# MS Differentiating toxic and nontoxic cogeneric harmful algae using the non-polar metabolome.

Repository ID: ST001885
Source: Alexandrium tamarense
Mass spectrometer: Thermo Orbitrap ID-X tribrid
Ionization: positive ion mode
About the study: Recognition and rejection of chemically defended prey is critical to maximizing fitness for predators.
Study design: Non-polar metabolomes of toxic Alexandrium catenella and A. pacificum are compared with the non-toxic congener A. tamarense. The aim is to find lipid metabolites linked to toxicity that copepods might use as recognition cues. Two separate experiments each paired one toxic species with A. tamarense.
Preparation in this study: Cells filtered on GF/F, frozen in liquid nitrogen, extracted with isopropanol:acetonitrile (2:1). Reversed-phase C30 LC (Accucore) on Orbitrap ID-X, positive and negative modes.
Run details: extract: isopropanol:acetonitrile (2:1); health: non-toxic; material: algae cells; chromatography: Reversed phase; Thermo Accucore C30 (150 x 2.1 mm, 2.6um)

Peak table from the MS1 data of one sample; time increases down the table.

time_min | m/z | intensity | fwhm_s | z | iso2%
8.89 | 577.519 | 2.5e6 | 4 | 1 | -
8.89 | 952.869 | 1.8e6 | 4 | 1 | -
8.89 | 1715.544 | 1.3e6 | 3 | 1 | 76
8.89 | 551.503 | 1.3e6 | 4 | - | -
8.89 | 173.449 | 1.1e6 | 6 | - | -
8.89 | 966.885 | 1.0e6 | 4 | - | -
8.89 | 904.816 | 9.7e5 | 5 | - | -
8.89 | 880.824 | 8.3e5 | 4 | - | -
8.89 | 902.853 | 8.3e5 | 4 | 1 | -
8.89 | 552.507 | 7.8e5 | 3 | - | -
8.89 | 779.769 | 7.3e5 | 8 | 1 | -
8.89 | 1070.926 | 6.7e5 | 8 | - | -
8.90 | 1657.522 | 4.2e6 | 4 | 1 | 67
8.90 | 1688.493 | 2.8e6 | 4 | 1 | 75
8.90 | 906.849 | 2.4e6 | 4 | 1 | -
8.90 | 1222.994 | 7.9e5 | 7 | - | -
8.90 | 1795.605 | 7.5e5 | 4 | 1 | 83
8.90 | 887.746 | 7.2e5 | 6 | - | -
8.90 | 912.836 | 5.9e5 | 5 | - | -
8.91 | 1662.477 | 8.4e5 | 4 | 1 | 70
8.91 | 923.729 | 7.9e5 | 6 | 1 | -
8.91 | 1241.063 | 6.3e5 | 5 | - | -
8.92 | 962.854 | 2.5e6 | 5 | 1 | 21
8.92 | 892.833 | 9.7e5 | 6 | - | -
8.92 | 1769.590 | 8.7e5 | 3 | 1 | 95
8.92 | 1719.574 | 7.6e5 | 3 | 1 | 88
8.92 | 849.847 | 6.7e5 | 8 | - | -
8.92 | 1745.584 | 6.1e5 | 4 | - | -
8.92 | 908.864 | 3.4e6 | 5 | 1 | 23
8.92 | 1006.916 | 1.7e6 | 4 | 1 | 25
8.93 | 829.726 | 2.3e6 | 5 | 1 | -
8.93 | 956.901 | 1.6e6 | 4 | 1 | 26
8.93 | 1096.947 | 1.3e6 | 6 | 1 | 37
8.93 | 778.765 | 1.1e6 | 9 | - | -
8.93 | 970.916 | 9.8e5 | 4 | 1 | -
8.93 | 891.778 | 6.7e5 | 4 | 1 | -
8.94 | 1068.917 | 1.9e6 | 22 | 1 | 21
8.94 | 1026.849 | 1.8e6 | 4 | 1 | 21
8.94 | 910.822 | 1.8e6 | 5 | 1 | 18
8.94 | 1020.932 | 1.1e6 | 3 | 1 | 32
8.94 | 941.793 | 1.1e6 | 5 | 1 | 25
8.94 | 1311.172 | 1.1e6 | 4 | 1 | 58
8.94 | 972.895 | 9.8e5 | 4 | 1 | -
8.94 | 664.603 | 9.7e5 | 4 | 1 | -
8.95 | 1002.849 | 4.1e6 | 4 | 1 | 29
8.95 | 1191.026 | 1.2e6 | 7 | 1 | -
8.95 | 986.911 | 6.6e5 | 4 | 1 | -
8.96 | 1249.010 | 6.2e5 | 6 | 1 | -
8.97 | 978.864 | 2.7e6 | 4 | 1 | 26
8.97 | 1125.903 | 2.3e6 | 7 | 1 | 34
8.97 | 1205.042 | 9.6e5 | 6 | 1 | 37
8.97 | 830.796 | 9.2e5 | 4 | 1 | 18
8.97 | 996.896 | 6.1e5 | 6 | 1 | -
8.98 | 1241.042 | 1.4e6 | 7 | 1 | 39
8.98 | 1255.057 | 9.7e5 | 7 | 1 | 47
8.98 | 931.773 | 6.5e5 | 4 | 1 | -
8.99 | 1175.919 | 2.8e6 | 7 | 1 | 34
9.00 | 809.736 | 6.4e5 | 5 | 1 | 21
9.00 | 1020.917 | 6.3e5 | 6 | 1 | -
9.01 | 804.781 | 2.6e6 | 4 | 1 | 18
9.01 | 874.859 | 1.8e6 | 4 | 1 | 18
9.02 | 888.874 | 1.1e6 | 4 | 1 | 25
9.02 | 878.796 | 7.1e5 | 3 | 1 | 27
9.03 | 413.266 | 1.4e6 | 8 | 1 | -
9.03 | 742.650 | 9.7e5 | 4 | 1 | 17
9.03 | 1268.061 | 8.1e5 | 12 | - | -
9.04 | 1281.073 | 6.1e5 | 12 | 1 | 45
9.04 | 884.807 | 1.4e6 | 4 | 1 | -
9.04 | 1099.888 | 8.3e5 | 11 | 1 | -
9.04 | 1217.042 | 7.8e5 | 10 | 1 | -
9.05 | 1201.934 | 1.7e6 | 12 | 1 | 38
9.05 | 1151.919 | 1.4e6 | 10 | 1 | -
9.06 | 1094.932 | 3.1e6 | 14 | 1 | -
9.06 | 938.854 | 8.1e5 | 4 | 1 | 22
9.06 | 1199.992 | 7.7e5 | 15 | - | -
9.07 | 928.833 | 4.7e6 | 4 | 1 | 12
9.08 | 1048.927 | 2.3e6 | 4 | 1 | 34
9.08 | 983.804 | 2.1e6 | 6 | 1 | 27
9.08 | 1062.942 | 1.8e6 | 5 | 1 | 30
9.08 | 981.858 | 1.7e6 | 4 | 1 | -
9.08 | 1267.057 | 8.8e5 | 11 | - | -
9.08 | 917.793 | 8.5e5 | 4 | 1 | -
9.09 | 982.916 | 1.5e6 | 5 | 1 | 25
9.09 | 1072.947 | 9.1e5 | 6 | - | -
9.09 | 1006.880 | 6.5e5 | 4 | - | -
9.10 | 986.911 | 4.6e6 | 5 | 1 | 29
9.10 | 907.773 | 4.5e6 | 6 | 1 | 24
9.10 | 864.802 | 1.9e6 | 6 | 1 | 17
9.10 | 1837.616 | 1.1e6 | 4 | 1 | 65
9.10 | 996.932 | 8.6e5 | 5 | 1 | 41
9.11 | 1036.927 | 4.8e6 | 4 | 1 | 29
9.12 | 1072.948 | 9.8e5 | 3 | 1 | 30
9.13 | 1222.995 | 4.1e6 | 15 | 1 | 42
9.13 | 1198.986 | 3.3e6 | 10 | - | -
9.13 | 808.776 | 2.8e6 | 4 | 1 | 15
9.13 | 1158.958 | 1.8e6 | 4 | 1 | 39
9.13 | 1098.955 | 1.2e6 | 3 | - | -
9.14 | 1172.979 | 4.2e6 | 10 | 1 | 28
9.14 | 1044.917 | 1.3e6 | 4 | 1 | -
9.14 | 932.901 | 9.7e5 | 5 | 1 | 19
9.14 | 1227.950 | 7.8e5 | 15 | 1 | 39
9.15 | 862.822 | 5.2e6 | 4 | 1 | 16
9.15 | 852.838 | 1.6e6 | 4 | 1 | 19
9.15 | 926.817 | 1.4e6 | 6 | 1 | -
9.15 | 787.715 | 1.3e6 | 5 | 1 | 19
9.15 | 1167.026 | 1.0e6 | 8 | 1 | -
9.15 | 946.917 | 8.2e5 | 4 | 1 | 27
9.15 | 867.778 | 6.0e5 | 5 | 1 | -
9.15 | 1150.986 | 1.2e6 | 6 | 1 | -
9.15 | 1030.880 | 1.0e6 | 4 | 1 | 30
9.15 | 1177.935 | 9.4e5 | 9 | 1 | 28
9.15 | 866.854 | 9.2e5 | 4 | 1 | 23
9.15 | 1104.922 | 6.4e5 | 5 | 1 | -
9.16 | 836.807 | 4.3e6 | 4 | 1 | 17
9.16 | 906.885 | 1.2e6 | 5 | 1 | 20
9.16 | 1153.934 | 9.6e5 | 6 | 1 | 39
9.16 | 1181.042 | 8.4e5 | 8 | 1 | 30
9.16 | 841.762 | 7.8e5 | 4 | 1 | 16
9.17 | 1101.903 | 1.6e6 | 8 | 1 | -
9.17 | 920.901 | 8.6e5 | 5 | 1 | 20
9.17 | 1075.888 | 7.2e5 | 8 | 1 | 23
9.18 | 1070.932 | 2.3e6 | 8 | 1 | -
9.18 | 839.747 | 7.8e5 | 4 | 1 | 13
9.18 | 1074.943 | 6.8e5 | 4 | 1 | 33
9.18 | 904.869 | 6.2e5 | 4 | 1 | -
9.19 | 1009.820 | 1.1e6 | 4 | 1 | 28
9.19 | 918.885 | 6.3e5 | 4 | 1 | -
9.20 | 1059.835 | 7.7e5 | 4 | 1 | 33
9.21 | 893.794 | 6.0e5 | 4 | 1 | 16
9.22 | 888.838 | 4.5e6 | 4 | 1 | 19
9.22 | 958.916 | 8.8e5 | 4 | 1 | 25
9.22 | 972.932 | 7.9e5 | 4 | 1 | 27
9.22 | 1156.984 | 6.6e5 | 8 | 1 | -
9.24 | 1500.253 | 9.4e5 | 4 | 1 | 68
9.24 | 1249.011 | 9.2e5 | 12 | 1 | -
9.24 | 761.621 | 7.1e5 | 4 | 1 | -
9.25 | 954.849 | 2.4e6 | 4 | 1 | 22
9.25 | 1127.919 | 1.8e6 | 14 | - | -
9.27 | 1617.450 | 1.9e6 | 3 | 1 | 64
9.27 | 1198.994 | 6.7e5 | 9 | 1 | -
9.27 | 907.852 | 1.2e6 | 2 | 1 | -
9.28 | 928.833 | 5.2e6 | 4 | 1 | 21
9.28 | 1739.601 | 5.1e6 | 3 | 1 | 77
9.28 | 1744.556 | 1.3e6 | 3 | 1 | 64
9.28 | 899.747 | 7.8e5 | 3 | 1 | -
9.28 | 579.535 | 6.5e5 | 5 | - | -
9.28 | 1269.094 | 6.3e5 | 3 | 1 | 36
9.29 | 1098.963 | 1.6e6 | 5 | - | -
9.29 | 1713.585 | 1.4e6 | 3 | 1 | 65
9.29 | 934.880 | 1.4e6 | 4 | 1 | -
9.29 | 808.776 | 1.2e6 | 4 | 1 | 18
9.29 | 906.849 | 1.1e6 | 3 | - | -
9.29 | 910.822 | 1.0e6 | 5 | 1 | 24
9.29 | 920.864 | 7.2e5 | 5 | 1 | -
9.30 | 1125.980 | 1.2e6 | 5 | 1 | -
9.31 | 922.880 | 3.5e6 | 4 | 1 | 20
9.31 | 1032.911 | 3.3e6 | 4 | 1 | 27
9.31 | 1080.895 | 3.1e6 | 4 | 1 | 30
9.31 | 1159.000 | 1.0e6 | 6 | 1 | 42
9.32 | 936.896 | 2.1e6 | 4 | 1 | 25
9.32 | 857.757 | 1.7e6 | 4 | 1 | 17
9.33 | 1124.971 | 3.1e6 | 10 | - | -
9.33 | 1076.973 | 2.8e6 | 4 | 1 | 34
9.33 | 1090.989 | 1.7e6 | 4 | 1 | 34
9.33 | 1128.922 | 1.6e6 | 14 | - | -
9.33 | 938.854 | 1.5e6 | 3 | 1 | 20
9.33 | 876.875 | 1.5e6 | 4 | 1 | -
9.33 | 890.890 | 1.0e6 | 4 | 1 | 20
9.33 | 1011.851 | 7.4e5 | 3 | 1 | -
9.33 | 1020.916 | 6.7e5 | 4 | 1 | -
9.33 | 1355.234 | 6.0e5 | 3 | 1 | -
9.34 | 794.681 | 4.2e6 | 4 | 1 | 18
9.34 | 1048.948 | 3.5e6 | 4 | 1 | 27
9.34 | 974.911 | 2.9e6 | 4 | 1 | 22
9.34 | 806.796 | 2.4e6 | 4 | 1 | 17
9.34 | 1074.963 | 2.2e6 | 5 | 1 | -
9.34 | 988.927 | 2.1e6 | 4 | 1 | 26
9.34 | 909.788 | 1.6e6 | 4 | 1 | 25
9.34 | 962.854 | 1.3e6 | 4 | 1 | -
9.34 | 1207.057 | 1.1e6 | 14 | 1 | -
9.34 | 1219.058 | 7.0e5 | 9 | 1 | 31
9.35 | 1395.266 | 2.0e6 | 3 | 1 | 52
9.35 | 706.650 | 1.1e6 | 4 | 1 | 19
9.36 | 1016.901 | 1.1e6 | 3 | 1 | 24
9.37 | 1184.958 | 4.8e6 | 4 | 1 | 40
9.37 | 1193.042 | 1.4e6 | 8 | 1 | -
9.37 | 1251.026 | 9.0e5 | 6 | 1 | -
9.37 | 956.855 | 7.1e5 | 4 | 1 | -
9.38 | 1185.016 | 1.1e6 | 6 | 1 | 38
9.38 | 1100.979 | 4.1e6 | 6 | 1 | 31
9.38 | 1175.998 | 1.5e6 | 13 | - | -
9.38 | 493.408 | 1.2e6 | 28 | - | -
9.38 | 1105.935 | 8.9e5 | 4 | 1 | 28
9.38 | 1171.057 | 6.3e5 | 4 | 1 | -
9.40 | 1129.934 | 2.7e6 | 4 | 1 | 26
9.40 | 892.833 | 7.4e5 | 4 | 1 | -
9.40 | 1024.963 | 6.3e5 | 4 | 1 | 35
9.41 | 1072.948 | 3.2e6 | 4 | 1 | -
9.41 | 1195.057 | 2.1e6 | 5 | 1 | 36
9.41 | 1174.995 | 2.1e6 | 10 | - | -
9.41 | 1010.948 | 9.1e5 | 3 | 1 | 33
9.41 | 1277.042 | 6.8e5 | 6 | 1 | -
9.42 | 1098.964 | 3.3e6 | 7 | 1 | -
9.42 | 1000.927 | 2.4e6 | 4 | 1 | 23
9.42 | 1203.026 | 2.1e6 | 4 | 1 | -
9.42 | 1209.073 | 1.7e6 | 4 | 1 | 39
9.42 | 1064.958 | 1.6e6 | 3 | 1 | 29
9.42 | 1050.943 | 1.5e6 | 4 | 1 | 31
9.42 | 985.820 | 1.0e6 | 4 | 1 | 26
9.42 | 935.804 | 1.0e6 | 4 | 1 | 23
9.42 | 1247.089 | 6.4e5 | 9 | 1 | -
9.42 | 1261.104 | 6.3e5 | 4 | 1 | -
9.43 | 954.849 | 5.1e6 | 3 | 1 | 16
9.43 | 960.932 | 2.6e6 | 3 | 1 | 32
9.43 | 974.948 | 2.0e6 | 3 | 1 | 28
9.43 | 906.885 | 2.0e6 | 3 | 1 | 20
9.43 | 920.901 | 1.7e6 | 3 | 1 | 20
9.43 | 1014.942 | 1.5e6 | 4 | 1 | -
9.43 | 537.524 | 9.8e5 | 3 | 1 | -
9.43 | 841.762 | 9.8e5 | 4 | 1 | 22
9.43 | 1181.966 | 8.7e5 | 6 | 1 | 41
9.43 | 313.274 | 8.6e5 | 3 | - | -
9.43 | 895.809 | 7.4e5 | 4 | 1 | 34
9.43 | 577.519 | 6.0e5 | 6 | 1 | -
9.44 | 880.870 | 2.1e6 | 3 | 1 | 22
9.44 | 934.916 | 1.7e6 | 4 | 1 | 26
9.44 | 894.885 | 1.5e6 | 3 | 1 | 23
9.44 | 948.932 | 1.2e6 | 4 | 1 | 23
9.44 | 1303.058 | 1.1e6 | 5 | 1 | -
9.44 | 815.747 | 1.1e6 | 3 | 1 | -
9.44 | 1201.011 | 8.9e5 | 7 | 1 | -
9.44 | 1253.042 | 7.4e5 | 4 | 1 | 35
9.47 | 1155.950 | 2.2e6 | 4 | 1 | 31
9.47 | 1221.073 | 1.9e6 | 4 | 1 | 32
9.48 | 1126.994 | 2.9e6 | 4 | - | -
9.48 | 1235.089 | 1.3e6 | 5 | 1 | 43
9.49 | 1026.943 | 9.9e5 | 4 | 1 | -
9.49 | 1050.963 | 9.6e5 | 3 | 1 | 34
9.49 | 1040.958 | 8.5e5 | 3 | 1 | 32
9.50 | 911.804 | 4.2e6 | 4 | 1 | 19
9.50 | 1048.948 | 1.8e6 | 4 | 1 | -
9.50 | 1795.663 | 1.6e6 | 3 | 1 | 86
9.50 | 1147.057 | 8.2e5 | 4 | 1 | 38
9.50 | 962.911 | 8.1e5 | 3 | 1 | -
9.50 | 1076.979 | 5.0e6 | 4 | 1 | 30
9.50 | 806.796 | 3.6e6 | 4 | 1 | 16
9.50 | 1034.927 | 1.1e6 | 4 | 1 | 37
9.50 | 1107.950 | 8.5e5 | 3 | 1 | 48
9.50 | 1081.935 | 8.1e5 | 4 | 1 | 34
9.50 | 938.854 | 7.9e5 | 3 | 1 | -
9.50 | 1187.089 | 6.0e5 | 4 | 1 | -
9.51 | 1022.932 | 9.5e5 | 4 | 1 | -
9.51 | 1173.073 | 8.6e5 | 4 | 1 | 39
9.51 | 885.789 | 6.8e5 | 4 | 1 | 18
9.51 | 1162.077 | 6.8e5 | 4 | 1 | -
9.52 | 950.911 | 2.6e6 | 4 | 1 | 23
9.52 | 964.927 | 1.7e6 | 3 | 1 | 23
9.52 | 1074.963 | 1.1e6 | 4 | 1 | -
9.52 | 338.342 | 9.4e5 | 144 | - | -
9.53 | 1319.234 | 4.7e6 | 3 | 1 | 46
9.53 | 982.880 | 4.7e6 | 7 | 1 | 22
9.53 | 1359.266 | 1.7e6 | 3 | 1 | 51
9.53 | 1002.943 | 8.8e5 | 4 | 1 | 31
9.54 | 1129.010 | 3.5e6 | 4 | 1 | 40
9.54 | 770.681 | 2.8e6 | 3 | 1 | 26
9.54 | 1179.025 | 2.7e6 | 4 | 1 | 38
9.54 | 279.159 | 1.4e6 | 142 | 1 | -
9.54 | 1307.234 | 1.1e6 | 4 | 1 | 50
9.54 | 1421.282 | 9.1e5 | 3 | 1 | 52
9.54 | 1205.041 | 9.0e5 | 5 | 1 | -
9.54 | 668.634 | 8.9e5 | 4 | 1 | 23
9.54 | 1016.958 | 6.4e5 | 4 | 1 | 30
9.55 | 836.728 | 4.2e6 | 3 | 1 | 20
9.55 | 1293.219 | 3.1e6 | 3 | 1 | 45
9.55 | 371.316 | 1.9e6 | 38 | - | -
9.55 | 369.352 | 1.6e6 | 4 | 1 | -
9.55 | 1333.250 | 1.1e6 | 3 | 1 | 48
9.56 | 1100.979 | 4.2e6 | 3 | 1 | -
9.56 | 1171.057 | 6.3e5 | 3 | 1 | -
9.56 | 1917.803 | 6.3e5 | 3 | 1 | 99
9.57 | 1267.203 | 1.4e6 | 3 | 1 | 35
9.58 | 1028.958 | 4.4e6 | 3 | 1 | 26
9.58 | 1078.974 | 3.9e6 | 3 | 1 | 29
9.58 | 1092.989 | 2.9e6 | 4 | 1 | 34
9.58 | 984.895 | 2.9e6 | 3 | 1 | 20
9.58 | 1042.974 | 2.7e6 | 4 | 1 | 34
9.58 | 1104.989 | 1.2e6 | 3 | 1 | 32
9.58 | 1119.005 | 9.4e5 | 3 | 1 | 35
9.58 | 968.900 | 8.2e5 | 3 | 1 | 24
9.58 | 1039.866 | 6.1e5 | 4 | 1 | 34
9.59 | 1013.851 | 2.0e6 | 4 | 1 | 31
9.59 | 963.835 | 1.6e6 | 4 | 1 | 25
9.60 | 892.869 | 2.3e6 | 4 | 1 | 21
9.60 | 1060.927 | 8.1e5 | 4 | 1 | 41
9.61 | 908.901 | 1.1e6 | 3 | 1 | 17
9.61 | 922.916 | 7.3e5 | 4 | 1 | 28
9.61 | 1189.104 | 6.3e5 | 4 | 1 | 38
9.62 | 1105.010 | 4.7e6 | 4 | 1 | 27
9.62 | 1201.104 | 9.4e5 | 3 | 1 | 40
9.62 | 1175.089 | 7.3e5 | 4 | 1 | 32
9.62 | 1109.966 | 7.3e5 | 4 | 1 | 29
9.62 | 1215.120 | 6.5e5 | 3 | 1 | 44
9.63 | 886.838 | 2.7e6 | 3 | 1 | 21
9.63 | 1076.979 | 2.4e6 | 3 | 1 | 27
9.63 | 1050.964 | 9.3e5 | 4 | 1 | 21
9.63 | 1135.982 | 8.3e5 | 4 | 1 | 31
9.63 | 1084.984 | 7.4e5 | 4 | 1 | 28
9.64 | 1102.995 | 1.5e6 | 4 | - | -
9.65 | 1257.073 | 6.8e5 | 6 | 1 | 43
9.65 | 1010.912 | 6.0e5 | 3 | - | -
9.66 | 1004.958 | 4.1e6 | 4 | 1 | 25
9.66 | 1018.974 | 3.0e6 | 4 | 1 | 25
9.66 | 939.835 | 2.2e6 | 4 | 1 | 23
9.67 | 978.942 | 1.4e6 | 4 | 1 | 24
9.67 | 992.958 | 1.0e6 | 4 | 1 | 23
9.68 | 1241.021 | 2.3e6 | 3 | 1 | 44
9.68 | 986.911 | 1.2e6 | 6 | - | -
9.68 | 994.916 | 9.1e5 | 4 | 1 | 24
9.68 | 965.851 | 9.0e5 | 3 | 1 | 25
9.68 | 1111.000 | 7.7e5 | 3 | 1 | 30
9.68 | 913.820 | 6.0e5 | 4 | 1 | 27
9.69 | 1030.974 | 1.5e6 | 3 | 1 | 19
9.69 | 1044.990 | 1.1e6 | 3 | 1 | 25
9.70 | 458.420 | 8.3e5 | 168 | - | -
9.72 | 1403.328 | 4.0e6 | 3 | 1 | 60
9.72 | 1036.927 | 1.1e6 | 4 | 1 | 32
9.72 | 987.915 | 8.1e5 | 6 | - | -
9.73 | 996.932 | 3.8e6 | 3 | 1 | 23
9.73 | 1067.010 | 6.4e5 | 4 | 1 | 33
9.73 | 1377.313 | 2.4e6 | 3 | 1 | 59
9.73 | 1360.286 | 6.9e5 | 3 | 1 | 52
9.74 | 1133.042 | 2.4e6 | 4 | 1 | 28
9.74 | 1088.958 | 1.8e6 | 3 | 1 | 31
9.74 | 920.901 | 1.0e6 | 4 | 1 | 25
9.75 | 1334.271 | 1.5e6 | 3 | 1 | 50
9.75 | 1351.297 | 1.1e6 | 3 | 1 | 56
9.76 | 866.854 | 2.9e6 | 3 | 1 | 18
9.76 | 1105.011 | 1.9e6 | 4 | 1 | 25
9.78 | 1261.120 | 1.1e6 | 3 | 1 | 43
9.78 | 1090.989 | 9.4e5 | 3 | 1 | 37
9.79 | 988.927 | 2.1e6 | 4 | 1 | 16
9.80 | 1032.989 | 4.7e6 | 4 | 1 | 26
9.80 | 1047.005 | 3.3e6 | 4 | 1 | 35
9.80 | 967.866 | 3.1e6 | 4 | 1 | 21
9.81 | 936.896 | 4.4e6 | 4 | 1 | 22
9.92 | 1189.098 | 7.4e5 | 3 | 1 | 40
9.95 | 990.942 | 1.0e6 | 4 | 1 | 27
10.08 | 922.916 | 8.4e5 | 4 | 1 | 31
10.18 | 1301.166 | 1.1e6 | 4 | 1 | 47
10.88 | 1269.234 | 6.7e5 | 4 | 1 | 45
10.89 | 492.405 | 4.5e6 | 145 | - | -
11.21 | 414.270 | 9.2e5 | 107 | 1 | -
11.24 | 493.408 | 1.5e6 | 138 | - | -
11.26 | 413.266 | 3.5e6 | 105 | - | -
11.71 | 301.141 | 1.4e6 | 108 | 1 | 2
11.73 | 699.596 | 7.7e5 | 3 | 1 | -
11.74 | 922.786 | 4.6e6 | 3 | 1 | 14
11.74 | 868.739 | 3.7e6 | 3 | 1 | 10
11.74 | 822.755 | 3.5e6 | 3 | 1 | 14
11.74 | 876.802 | 3.1e6 | 3 | 1 | 10
11.74 | 848.771 | 3.0e6 | 3 | 1 | -
11.74 | 894.755 | 2.8e6 | 3 | 1 | -
11.74 | 918.755 | 2.8e6 | 3 | 1 | 11
11.74 | 850.786 | 2.7e6 | 4 | 1 | 18
11.74 | 968.770 | 2.7e6 | 3 | 1 | 20
11.74 | 896.770 | 2.7e6 | 3 | 1 | 19
11.74 | 872.771 | 2.1e6 | 3 | 1 | -
11.74 | 846.755 | 2.0e6 | 3 | 1 | -
11.74 | 818.724 | 1.6e6 | 3 | 1 | 12
11.74 | 658.541 | 1.4e6 | 3 | 1 | 12
11.74 | 794.724 | 1.4e6 | 3 | 1 | 11
11.74 | 772.573 | 1.4e6 | 3 | 1 | -
11.74 | 844.739 | 1.4e6 | 3 | 1 | -
11.74 | 890.724 | 1.3e6 | 3 | 1 | -
11.74 | 912.729 | 1.3e6 | 3 | 1 | 71
11.74 | 840.708 | 1.3e6 | 3 | 1 | -
11.74 | 750.559 | 1.2e6 | 3 | 1 | 15
11.74 | 700.628 | 1.2e6 | 3 | 1 | -
11.74 | 730.541 | 1.2e6 | 3 | 1 | -
11.74 | 940.739 | 1.1e6 | 3 | 1 | -
11.74 | 874.786 | 1.1e6 | 3 | 1 | -
11.74 | 942.755 | 1.1e6 | 3 | 1 | -
11.74 | 888.708 | 1.1e6 | 3 | 1 | -
11.74 | 886.692 | 9.3e5 | 3 | 1 | -
11.74 | 764.575 | 9.2e5 | 3 | 1 | 15
11.74 | 948.802 | 9.0e5 | 3 | 1 | -
11.74 | 842.724 | 8.9e5 | 3 | 1 | -
11.74 | 684.557 | 7.2e5 | 4 | 1 | -
11.74 | 680.525 | 6.7e5 | 3 | 1 | -
11.74 | 994.786 | 6.5e5 | 3 | 1 | -
11.74 | 932.677 | 6.2e5 | 3 | 1 | -
11.74 | 860.677 | 6.2e5 | 3 | 1 | -
11.75 | 786.588 | 1.2e6 | 3 | 1 | -
11.75 | 916.739 | 1.1e6 | 3 | 1 | -
11.75 | 872.604 | 1.0e6 | 3 | 1 | 19
11.75 | 926.745 | 8.9e5 | 3 | 1 | 39
11.75 | 886.620 | 8.7e5 | 3 | 1 | -
11.75 | 866.724 | 8.3e5 | 4 | 1 | -
11.75 | 908.698 | 8.1e5 | 3 | 1 | -
11.75 | 630.509 | 8.0e5 | 3 | 1 | -
11.75 | 678.510 | 6.2e5 | 3 | 1 | -
11.77 | 226.951 | 2.1e6 | 7 | - | -
11.77 | 430.914 | 1.6e6 | 8 | 1 | -
11.77 | 498.901 | 1.2e6 | 8 | 1 | -
11.77 | 566.889 | 1.1e6 | 8 | 1 | -
11.77 | 702.864 | 1.0e6 | 8 | 1 | 4
11.77 | 634.876 | 1.0e6 | 7 | 1 | -
11.77 | 770.851 | 9.9e5 | 8 | 1 | -
11.77 | 362.926 | 9.2e5 | 8 | 1 | -
11.77 | 838.838 | 7.6e5 | 8 | 1 | -
11.77 | 906.826 | 7.0e5 | 7 | - | -
11.86 | 814.619 | 6.3e5 | 3 | 1 | -
11.93 | 800.604 | 2.0e6 | 3 | 1 | 14
